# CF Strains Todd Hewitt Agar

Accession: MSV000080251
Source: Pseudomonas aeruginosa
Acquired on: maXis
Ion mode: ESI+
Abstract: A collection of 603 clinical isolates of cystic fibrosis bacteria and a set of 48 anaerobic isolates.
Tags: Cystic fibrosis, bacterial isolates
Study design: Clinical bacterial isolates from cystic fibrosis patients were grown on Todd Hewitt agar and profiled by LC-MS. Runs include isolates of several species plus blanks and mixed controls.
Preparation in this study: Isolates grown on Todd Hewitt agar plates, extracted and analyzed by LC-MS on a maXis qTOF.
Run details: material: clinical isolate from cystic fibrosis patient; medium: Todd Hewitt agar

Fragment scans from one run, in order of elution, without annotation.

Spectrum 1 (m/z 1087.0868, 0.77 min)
- Abundant, over 30%: 922.0103 923.0109
- Less abundant, 10 to 30%: 166.0862
- Low abundance, up to 10%: 120.0827 922.1742 924.0150

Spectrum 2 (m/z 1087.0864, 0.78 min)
- Abundant, over 30%: 922.0080
- Less abundant, 10 to 30%: 166.0867 923.0134
- Low abundance, up to 10%: 120.0803 924.0220

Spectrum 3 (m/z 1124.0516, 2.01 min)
- Abundant, over 30%: 203.0502 943.9880
- Less abundant, 10 to 30%: 234.0445 365.1043 826.1901 944.9921
- Low abundance, up to 10%: 158.9984 203.0834 302.1100 466.2260 485.1855 510.2500 547.1919 631.2709 714.3789 809.0466 944.2164 958.7160

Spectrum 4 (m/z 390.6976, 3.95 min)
- Abundant, over 30%: 86.0977 120.0824 136.0744 143.1167 149.0228 171.1148 199.1070 217.1323 227.1039 267.1043 344.1779
- Less abundant, 10 to 30%: 195.1492 215.0691 219.0881 229.1197 244.1223 279.1346 327.1797

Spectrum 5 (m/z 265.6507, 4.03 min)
- Abundant, over 30%: 86.0981 127.0869 155.0807
- Less abundant, 10 to 30%: 89.8964 109.1030 120.0792 121.0839 126.0200 137.0754 143.9990 146.0266 150.0585 189.1451 195.0132 217.1318 223.1230 249.0957 256.1395

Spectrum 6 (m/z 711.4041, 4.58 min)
- Abundant, over 30%: 227.0991 230.1120 344.1794
- Less abundant, 10 to 30%: 199.1098 228.1314 229.1508 244.1235 334.3943 345.1837 360.1889 392.2428 428.2113 433.1974 444.7216 496.3069 594.3177 660.8735 695.0380

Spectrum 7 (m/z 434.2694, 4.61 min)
- Abundant, over 30%: 120.0798 184.1394 197.1292 296.1931 367.2709 395.2675
- Less abundant, 10 to 30%: 169.1351 171.1486 198.1365 212.1434 218.1359 245.1270 279.1699 294.1804 295.1800 297.1963 342.1743 396.2634

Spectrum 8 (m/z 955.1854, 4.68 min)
- Abundant, over 30%: 344.1797
- Less abundant, 10 to 30%: 229.1525 230.1175 345.1816 413.9611 453.2217 584.3157 585.3264 657.8260 765.3064 861.0451 926.4813
- Low abundance, up to 10%: 226.8353 227.1014 244.1227 274.0803 660.8735 884.4713

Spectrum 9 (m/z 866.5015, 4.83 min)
- Abundant, over 30%: 245.1122 344.1767 473.2733 474.2757
- Less abundant, 10 to 30%: 229.1516 326.1932 327.2496 342.1768 377.2159 472.2285 572.3412 583.3159 638.3559 653.3527 654.3528 693.3828 790.3041 793.9520

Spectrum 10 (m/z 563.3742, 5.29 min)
- Abundant, over 30%: 563.3747
- Less abundant, 10 to 30%: 128.9514 149.9855 151.0073 165.0252 176.0675 213.1586 229.1555 238.9755 284.9309 293.0242 298.9580 307.2781 400.1168 414.7947 433.2015 470.9766 486.1534

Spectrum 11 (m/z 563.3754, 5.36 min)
- Abundant, over 30%: 563.3777
- Less abundant, 10 to 30%: 162.0508 172.0417 216.9541 225.1019 229.1464 239.1721 353.1233 355.9043 360.9814 362.9140 373.2533 377.9767 413.2655 419.2519 467.8193 473.2354 478.1303

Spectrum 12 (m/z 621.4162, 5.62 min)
- Abundant, over 30%: 621.4142
- Less abundant, 10 to 30%: 149.0108 287.2104 399.1073 414.0203
- Low abundance, up to 10%: 119.0950 120.0776 131.0024 169.0950 224.1010 265.9920 290.0000 332.2238 336.2361 371.1632 382.0031 457.7527 618.2916

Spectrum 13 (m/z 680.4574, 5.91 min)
- Abundant, over 30%: 559.7767 680.4632
- Less abundant, 10 to 30%: 75.0140 115.0344 117.0881 233.1936 270.9299 318.9100 347.8796 385.1295 414.2766 424.9946 495.1185 517.9301 544.1082 545.2310 597.9531 604.8708

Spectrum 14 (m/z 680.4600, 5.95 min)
- Abundant, over 30%: 154.0615 170.1202 210.8777 290.0169 348.9742 482.5614 526.0051 566.1346 568.9098 624.1780 626.0468 633.8602 680.4627
- Less abundant, 10 to 30%: 151.0093 153.0490 462.0414 489.5430 638.8750

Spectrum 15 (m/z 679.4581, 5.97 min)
- Abundant, over 30%: 679.4573
- Less abundant, 10 to 30%: 117.0880 134.9958 158.9255 168.9786 181.0773 191.0223 314.3572 415.2803 514.0372 534.7169 542.1711 544.0150 567.1564 570.2331 608.2191 618.3407 643.9798

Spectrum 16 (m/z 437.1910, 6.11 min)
- Abundant, over 30%: 437.1922
- Less abundant, 10 to 30%: 149.0278 215.0901 233.0630 310.2297 341.0907
- Low abundance, up to 10%: 172.9974 173.0523 187.1082 241.8976 246.9261 280.9917 283.0648 325.1385 377.1734 385.2777 389.0798 403.3161

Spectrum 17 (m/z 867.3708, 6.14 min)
- Abundant, over 30%: 453.1666 454.1700
- Less abundant, 10 to 30%: 455.1652
- Low abundance, up to 10%: 456.1752

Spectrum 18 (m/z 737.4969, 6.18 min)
- Abundant, over 30%: 437.1887 737.4980
- Less abundant, 10 to 30%: 110.9771 167.0873 204.2478 220.0838 233.1662 361.9643 464.9218 513.2943 530.8583 600.0549 605.0224 610.6489 618.2770 703.2641 715.9733
- Low abundance, up to 10%: 589.5633

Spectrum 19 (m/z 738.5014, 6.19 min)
- Abundant, over 30%: 130.9946 189.1640 206.0699 327.3753 329.0247 386.0271 437.1956 492.8339 566.1439 625.0670 738.5015
- Less abundant, 10 to 30%: 86.0962 149.0132 324.1139 453.1492 500.1559 590.8331 658.9529

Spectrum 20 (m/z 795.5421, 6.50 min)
- Abundant, over 30%: 795.5417
- Less abundant, 10 to 30%: 244.8719 302.9827 376.2167 387.1648 407.0617 415.8563 430.7969 460.7734 465.2049 483.2999 496.8319 700.2889 701.1940 701.9733 705.9449 727.0535 778.3181

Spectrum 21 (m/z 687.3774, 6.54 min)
- Abundant, over 30%: 409.1875
- Less abundant, 10 to 30%: 335.1532 353.1598 410.1986 549.4815
- Low abundance, up to 10%: 107.0194 253.9476 260.0824 335.1980 336.1526 411.1963 413.2675 540.2662 543.9551 550.4697 595.3226 596.1558 596.3346

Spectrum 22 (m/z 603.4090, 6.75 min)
- Abundant, over 30%: 603.4031
- Less abundant, 10 to 30%: 158.0298 164.9257 200.1913 243.1516 251.1897 263.1565 284.0961 371.1620 411.8366 471.5292 585.0207
- Low abundance, up to 10%: 277.0669 337.1190 353.9796 499.2289 506.3955 561.3113

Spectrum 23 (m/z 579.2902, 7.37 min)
- Abundant, over 30%: 301.1390 302.1410
- Less abundant, 10 to 30%: 303.1443
- Low abundance, up to 10%: 169.0330 210.0529 234.9910 245.0762 263.0821 294.0970 294.8885 297.1150 301.2166 302.2080 330.9388 371.1584 436.2520 470.9894 523.6779

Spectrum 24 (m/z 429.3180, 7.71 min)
- Abundant, over 30%: 429.3175
- Less abundant, 10 to 30%: 324.3324
- Low abundance, up to 10%: 53.9296 93.0697 94.0696 115.0748 116.0515 122.1120 199.1630 221.0285 312.2919 320.1537 321.2145 325.3248 327.0841 357.2445 367.0156 427.1898

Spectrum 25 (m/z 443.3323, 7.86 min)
- Abundant, over 30%: 443.3333
- Less abundant, 10 to 30%: 153.0392 188.0748 208.1327 298.0409 310.3452 313.0441 347.0124 385.1684
- Low abundance, up to 10%: 182.1222 215.0726 223.1467 227.1407 327.0734 399.2304 441.1819 441.3490 441.7959

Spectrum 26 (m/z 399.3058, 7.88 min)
- Abundant, over 30%: 399.3083
- Less abundant, 10 to 30%: 118.9757 159.1135 202.1196 271.2243
- Low abundance, up to 10%: 107.0687 136.9314 283.2595 285.1053 297.3070 300.2620 311.2879 313.1918 327.1883 374.1833 393.4167 397.2270 397.2824

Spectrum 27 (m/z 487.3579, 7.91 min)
- Abundant, over 30%: 487.3592
- Less abundant, 10 to 30%: 133.0856 207.2645 244.9681 264.9037
- Low abundance, up to 10%: 123.0782 132.0967 220.0453 225.0720 226.1499 288.1071 290.2131 297.0395 348.1463 357.0602 371.1546 376.2380 485.3147

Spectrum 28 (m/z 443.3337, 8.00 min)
- Abundant, over 30%: 443.3329
- Less abundant, 10 to 30%: 87.0988 135.0005 190.1223 281.0284 312.3797 399.2278 401.3264
- Low abundance, up to 10%: 82.0392 162.0230 172.0365 175.9356 251.0509 290.9182 300.9031 350.9414 381.7157 394.9798

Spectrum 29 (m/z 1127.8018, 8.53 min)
- Abundant, over 30%: 465.3520
- Less abundant, 10 to 30%: 447.6944 465.4283 466.3532 467.3694 527.3052 545.3096 679.4227 680.4089
- Low abundance, up to 10%: 135.8843 295.0967 350.9711 455.2000 466.2942 472.1289 534.3632 685.4342 1079.3877

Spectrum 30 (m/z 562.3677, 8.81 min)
- Abundant, over 30%: 562.3663
- Less abundant, 10 to 30%: 69.9360 131.0684 133.0892 144.0717 165.0788 188.1015 209.1031 210.1134 221.1379 269.8805 333.1992 369.4150 504.3343 508.1831 515.3433 559.3815 559.5112

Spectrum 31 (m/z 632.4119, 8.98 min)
- Abundant, over 30%: 460.2833 572.3917 632.4100
- Less abundant, 10 to 30%: 163.1128 193.0857 280.1524 293.1873 301.2056 302.2251 308.1477 313.2005 393.1249 459.2977 460.2556 461.2596 573.3911 575.3539 629.4283

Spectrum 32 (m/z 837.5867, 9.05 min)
- Abundant, over 30%: 837.5950
- Less abundant, 10 to 30%: 163.1129 261.9387 331.2064 339.1000 803.4082
- Low abundance, up to 10%: 134.0851 135.0860 175.0455 177.9612 179.1166 301.9419 346.7903 441.2696 494.3003 537.2729 568.2272 583.0410

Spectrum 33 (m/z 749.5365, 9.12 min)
- Abundant, over 30%: 749.5385
- Low abundance, up to 10%: 133.0870 147.0108 200.1181 258.0028 278.8067 283.1118 302.1598 338.9574 355.2298 385.2232 470.2694 510.2094 514.2722 637.2484 681.4527 707.8371 747.5704

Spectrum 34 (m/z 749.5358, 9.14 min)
- Abundant, over 30%: 749.5365
- Less abundant, 10 to 30%: 91.0669 133.0925 153.8617 233.1723 236.1841 747.4915
- Low abundance, up to 10%: 89.0559 177.1057 184.0721 271.2015 314.3046 376.0817 385.1295 549.4911 568.6254 673.1283 682.0182

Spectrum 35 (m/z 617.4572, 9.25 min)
- Abundant, over 30%: 617.4574
- Less abundant, 10 to 30%: 215.1776 311.1653 346.7903 433.2304 505.6931 557.3944 615.5728
- Low abundance, up to 10%: 213.1093 272.1911 358.2108 365.1671 368.1934 402.2828 434.2986 446.2773 453.2766 521.4603

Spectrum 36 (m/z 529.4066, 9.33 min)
- Abundant, over 30%: 529.4051
- Low abundance, up to 10%: 90.9779 202.1171 210.9674 266.1512 269.1335 285.8211 330.0212 343.1759 343.2238 357.1397 381.1337 441.7254 474.1489 497.3641 526.3614 527.2146 527.4018

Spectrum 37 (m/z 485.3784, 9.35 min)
- Abundant, over 30%: 485.3786
- Less abundant, 10 to 30%: 113.0558 132.1448 182.1921 193.1992 194.0844 445.1746 483.6540
- Low abundance, up to 10%: 115.0387 171.1252 176.0623 184.8917 233.0935 361.3482 371.1634 442.3312 459.2811 483.3655

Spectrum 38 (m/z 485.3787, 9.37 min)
- Abundant, over 30%: 485.3774
- Low abundance, up to 10%: 128.0634 135.0768 149.0933 165.1631 192.0514 221.9279 241.1528 269.7238 271.1458 284.8168 329.1799 350.9526 354.2674 428.3082 456.7155 460.3679 482.4872

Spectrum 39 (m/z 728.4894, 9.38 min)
- Abundant, over 30%: 685.4344 686.4366
- Less abundant, 10 to 30%: 687.4368
- Low abundance, up to 10%: 117.0903 168.1090 177.1229 185.1095 188.1058 206.1300 215.1513 235.1770 254.1396 284.8033 337.1017 590.5208 683.4527 726.5046 728.4926

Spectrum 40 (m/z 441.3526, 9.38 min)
- Abundant, over 30%: 441.3546
- Less abundant, 10 to 30%: 95.0865 163.1814 165.0532 181.0453 202.1819 216.9308 233.1814 249.2211 271.1458 283.2622 294.1584 328.1744 353.1944 426.3603 439.2425
- Low abundance, up to 10%: 185.8893 387.2429

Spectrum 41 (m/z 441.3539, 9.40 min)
- Abundant, over 30%: 441.3527
- Low abundance, up to 10%: 95.0477 142.9988 161.0099 163.9086 184.8905 202.8977 208.1843 237.9042 313.1532 329.1872 341.1935 366.6959 372.1674 380.8035 418.2310 425.3061 439.2925

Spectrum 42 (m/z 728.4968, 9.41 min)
- Abundant, over 30%: 685.4355 686.4370
- Less abundant, 10 to 30%: 687.4374
- Low abundance, up to 10%: 186.1248 187.1273 188.1075 210.1220 252.1704 314.2447 685.5231 728.4880

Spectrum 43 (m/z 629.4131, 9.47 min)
- Abundant, over 30%: 99.0821 183.2212 200.1189 261.1673 265.1046 268.1624 286.1807 308.1507 365.2311 379.2652 382.2170 404.7349 422.8419 523.9603 626.4053 627.3212 627.4261 629.4062

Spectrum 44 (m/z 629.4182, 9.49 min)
- Abundant, over 30%: 101.0947 117.0903 184.8986 185.0798 188.0966 200.1168 203.1270 266.1336 308.1509 326.1788 364.2105 372.2172 440.2805 473.3307 485.8510 568.4246 617.9409 629.4266

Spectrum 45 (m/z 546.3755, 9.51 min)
- Abundant, over 30%: 546.3730
- Less abundant, 10 to 30%: 107.9716 115.0812 163.0762 165.0532 167.0699 183.0645 209.0767 221.1290 223.0962 228.1201 377.2025 378.2242 434.2430 435.2520 490.3164 544.3616 544.4224

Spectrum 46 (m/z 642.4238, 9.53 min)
- Abundant, over 30%: 188.1020 640.4074 640.9043 642.4183
- Less abundant, 10 to 30%: 117.0945 157.0988 161.1183 199.1293 210.1159 232.1291 244.1660 257.2400 287.0554 380.2837 554.3712 576.7170 617.3921 639.4296

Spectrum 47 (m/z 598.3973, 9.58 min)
- Abundant, over 30%: 598.3964
- Less abundant, 10 to 30%: 82.9437 89.0615 108.0852 137.1315 140.1533 144.0824 157.1237 210.1131 232.1351 254.1344 286.2577 305.1941 326.1894 361.7674 369.7971 427.3047 595.3690

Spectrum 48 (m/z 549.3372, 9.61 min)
- Abundant, over 30%: 95.0904 147.0445 165.0541 183.0636 199.1294 209.0744 239.2368 293.1760 296.3260 310.3102 311.3056 349.2602 376.1873 391.2808 489.3179 546.3768 547.3672 549.3450

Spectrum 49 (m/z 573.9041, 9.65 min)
- Abundant, over 30%: 89.0596 117.0924 133.0862 144.0758 177.1097 188.1019 192.1395 223.1585 232.1281 239.1444 249.1143 298.1609 314.2375 337.2355 453.7887 460.2654 571.4164 571.4705

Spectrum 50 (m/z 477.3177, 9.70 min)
- Abundant, over 30%: 153.0542 365.1906 477.3158
- Less abundant, 10 to 30%: 149.0254 235.2075 242.1698 242.8478 243.1918 273.1628 304.1533 307.1073 311.2897 363.1793 366.1973 376.8994 379.0211 435.2727 475.3674

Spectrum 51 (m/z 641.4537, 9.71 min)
- Abundant, over 30%: 216.1390 234.1463 244.1313 280.1533 298.1649 477.3201 478.3239 641.4462
- Less abundant, 10 to 30%: 207.1378 233.1146 260.1263 278.1360 281.1438 281.1850 341.1776 410.2858 479.3298 639.4211

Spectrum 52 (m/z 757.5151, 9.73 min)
- Abundant, over 30%: 175.1328 186.1242 757.5149
- Less abundant, 10 to 30%: 81.0716 117.0911 130.1574 195.1493 229.1549 233.1748 234.1777 291.2131 302.2011 302.7094 360.7513 581.4150 740.8456 753.5774 755.5328

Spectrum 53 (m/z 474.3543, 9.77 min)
- Abundant, over 30%: 362.2283 474.3528
- Less abundant, 10 to 30%: 135.0473 153.0556 171.0632 363.2316 365.1942 471.3214 471.3294
- Low abundance, up to 10%: 80.9499 123.0782 154.0565 155.0757 197.0743 208.1297 409.7611 427.3540 468.2751

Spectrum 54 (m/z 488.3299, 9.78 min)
- Abundant, over 30%: 488.3289
- Less abundant, 10 to 30%: 134.0920 188.1238 210.1133 267.0922 274.1294 283.1483 429.3618 485.3340 485.3744 486.3784
- Low abundance, up to 10%: 89.0615 115.0812 177.1071 221.1349 285.2731 446.2906 486.3624

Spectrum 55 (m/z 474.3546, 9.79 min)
- Abundant, over 30%: 362.2285 474.3542
- Low abundance, up to 10%: 124.0882 128.1445 141.0963 144.0777 149.0205 185.0852 189.0150 233.0965 302.1337 305.1246 315.8820 363.2327 413.2689 419.0812 471.3372 472.3344

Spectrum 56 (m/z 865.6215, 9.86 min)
- Abundant, over 30%: 865.6231
- Less abundant, 10 to 30%: 413.2587
- Low abundance, up to 10%: 61.9099 89.0559 134.0897 151.1466 157.1214 159.1286 177.1165 233.1693 301.1361 302.1527 346.8014 371.1441 381.1450 471.1750 477.3441 863.5528

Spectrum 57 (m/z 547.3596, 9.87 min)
- Abundant, over 30%: 157.0828 301.1400 413.2629 414.2679
- Less abundant, 10 to 30%: 107.9654 132.0511 158.0889 184.8851 194.1120 216.1030 296.3315 307.2293 310.3698 324.1857 349.2045 406.9132 413.3465 437.1037

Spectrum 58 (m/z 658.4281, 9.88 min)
- Abundant, over 30%: 658.4248
- Less abundant, 10 to 30%: 115.0813 117.0869 127.1629 170.8315 185.1339 216.1468 235.1618 271.0968 309.1942 342.7338 413.2656 459.2810 577.4576 599.4455 607.4061 655.4665 656.4656

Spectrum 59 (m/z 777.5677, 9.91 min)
- Abundant, over 30%: 777.5679
- Low abundance, up to 10%: 87.0431 131.0310 155.0895 186.1196 222.1143 241.2116 273.1987 284.8098 439.3755 495.2728 572.1650 605.4327 607.3782 663.4919 721.4086 722.5035 774.5440

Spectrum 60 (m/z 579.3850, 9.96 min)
- Abundant, over 30%: 577.3644 577.6013 579.3875
- Less abundant, 10 to 30%: 87.0469 137.0430 266.1670 281.2082 282.2776 284.8099 296.3289 336.3253 347.2085 447.3747 465.2417 467.2539 468.2730 576.8745 577.4302

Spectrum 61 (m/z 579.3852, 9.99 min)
- Abundant, over 30%: 577.3702 577.5986 579.3802
- Less abundant, 10 to 30%: 185.1311 219.1823 274.2282 336.3232 344.7719 352.0706 371.1682 395.1971 413.2798 415.2643 429.2672 467.2627 516.5555 517.3555 577.4227

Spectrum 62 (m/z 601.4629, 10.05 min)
- Abundant, over 30%: 601.4644
- Low abundance, up to 10%: 89.0596 150.9829 167.1413 184.8907 209.1204 213.1151 221.1320 234.0199 276.1608 281.2983 371.2398 421.2570 462.4432 491.9298 563.3663 595.1320 599.3951

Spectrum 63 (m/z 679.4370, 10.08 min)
- Abundant, over 30%: 239.0899 677.4149 679.4385
- Less abundant, 10 to 30%: 117.0902 142.1276 191.0745 234.1779 238.0810 252.1512 255.0833 293.1771 438.1846 490.4007 495.2552 567.3015 619.4122 632.4042 676.4669

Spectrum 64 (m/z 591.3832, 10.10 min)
- Abundant, over 30%: 229.0705 479.2591 591.3849
- Less abundant, 10 to 30%: 165.0518 193.0479 194.0439 211.0607 213.0761 285.1324 310.3106 369.1523 372.1937 419.2380 482.2799 531.2928 531.3596 532.3845 588.3757

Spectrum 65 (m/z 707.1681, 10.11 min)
- Abundant, over 30%: 356.0713 563.4985 564.5013 707.1661
- Less abundant, 10 to 30%: 144.9929 149.0459 215.1452 225.0376 225.0580 233.2236 281.0571 296.9057 355.0669 373.0901 431.0851 565.5009 703.4816 705.4965

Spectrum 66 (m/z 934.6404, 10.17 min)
- Abundant, over 30%: 415.1730 471.2373 527.2990 528.2991 529.3076 581.2389 583.3588 619.2811 637.3032 638.3032 693.3607 694.3671 731.4150 749.4242
- Less abundant, 10 to 30%: 416.1788 564.2398 675.3535 788.4913

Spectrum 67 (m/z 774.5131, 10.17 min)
- Abundant, over 30%: 774.5112
- Less abundant, 10 to 30%: 714.4852 772.4948
- Low abundance, up to 10%: 174.1263 175.1403 266.1577 288.1602 305.1598 334.1642 335.1695 472.3023 503.3113 525.3447 543.3344 603.3498 718.4988 770.5292 772.0107

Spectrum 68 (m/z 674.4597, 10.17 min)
- Abundant, over 30%: 294.1301 335.2187 674.4612
- Less abundant, 10 to 30%: 87.0692 109.0257 117.0925 186.1199 223.1053 239.0953 252.1358 256.0938 312.1406 363.1569 391.2813 421.2572 424.3558 477.3203 670.9798

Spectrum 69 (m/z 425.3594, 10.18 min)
- Abundant, over 30%: 425.3590
- Low abundance, up to 10%: 58.8883 88.0775 95.0865 109.1004 145.9113 159.1136 192.0046 234.8083 258.2775 292.7827 301.3206 309.2676 378.7620 383.2826 387.2548 415.4104 420.8819

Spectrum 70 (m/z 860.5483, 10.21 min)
- Abundant, over 30%: 860.5462
- Less abundant, 10 to 30%: 193.0914 273.1857 363.1452 637.2932 856.5719 857.5696 858.5326
- Low abundance, up to 10%: 117.0946 229.1464 262.9145 286.2477 314.1671 331.2209 341.1824 436.2769 471.2365 800.5297

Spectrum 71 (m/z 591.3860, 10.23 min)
- Abundant, over 30%: 479.2612 591.3835
- Less abundant, 10 to 30%: 177.0897 193.0481 194.1245 199.1348 211.0553 213.0768 310.3132 367.1329 391.2985 532.3705 533.3770 534.3828 589.5405
- Low abundance, up to 10%: 310.2034 481.2691 531.3714

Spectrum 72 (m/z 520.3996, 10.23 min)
- Abundant, over 30%: 191.1092 250.1415 251.1438 296.1443 520.3983
- Less abundant, 10 to 30%: 189.1150 190.1188 208.1317 209.1171 222.1086 232.1257 236.1261 278.1394 297.1534 362.2715 408.2825 413.4799 518.3057

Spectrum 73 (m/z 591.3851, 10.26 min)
- Abundant, over 30%: 211.0595 310.3090 327.3365 419.2408 479.2617 531.3607 589.4203 591.3834
- Less abundant, 10 to 30%: 102.9621 103.0610 165.0865 191.1021 213.0715 267.1280 309.3235 333.0723 335.2150 533.3685

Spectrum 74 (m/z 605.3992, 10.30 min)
- Abundant, over 30%: 545.3758 602.4342 603.4030 605.3981
- Less abundant, 10 to 30%: 134.1080 157.1245 179.0675 207.0699 225.0754 227.1221 343.1827 421.2527 433.2414 437.0493 491.3146 493.2720 562.3519 603.4976
